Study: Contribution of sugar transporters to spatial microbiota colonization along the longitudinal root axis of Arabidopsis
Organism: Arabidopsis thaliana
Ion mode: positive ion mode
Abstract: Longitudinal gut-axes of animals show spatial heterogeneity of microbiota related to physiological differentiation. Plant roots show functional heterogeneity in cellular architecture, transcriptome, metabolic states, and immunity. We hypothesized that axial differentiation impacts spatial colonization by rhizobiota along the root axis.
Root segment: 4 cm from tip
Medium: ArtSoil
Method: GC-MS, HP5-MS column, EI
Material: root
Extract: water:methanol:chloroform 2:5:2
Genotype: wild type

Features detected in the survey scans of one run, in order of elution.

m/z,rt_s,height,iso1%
133.014,1087,3.5e3,-
458.969,1087,3.4e3,43
433.081,1087,3.4e3,-
339.036,1087,3.1e3,-
149.053,1087,1.5e4,-
259.116,1087,1.4e4,21
319.154,1087,9.8e3,29
205.101,1087,9.0e3,-
421.203,1087,8.7e3,-
307.153,1087,8.6e3,32
262.126,1087,6.7e3,20
103.056,1087,6.6e3,11
97.027,1087,4.5e3,-
169.067,1087,4.5e3,-
422.204,1087,4.1e3,-
89.041,1087,3.9e3,-
129.068,1087,3.7e3,-
131.068,1087,3.4e3,-
489.054,1087,3.2e3,51
376.175,1087,3.2e3,36
157.067,1087,3.2e3,-
534.968,1087,3.0e3,-
204.098,1088,1.2e4,-
305.139,1088,8.2e3,-
189.074,1088,4.3e3,-
129.036,1088,3.8e3,-
306.142,1088,3.1e3,-
91.053,1088,4.6e3,14
299.068,1089,3.8e3,-
117.036,1095,4.6e3,-
205.103,1097,4.1e3,-
217.102,1097,2.2e4,20
191.089,1097,1.2e4,18
331.153,1097,1.0e4,33
307.153,1097,5.6e3,31
262.125,1097,5.2e3,-
259.115,1097,4.4e3,24
421.204,1097,4.2e3,33
305.139,1097,4.1e3,34
319.153,1098,6.0e3,-
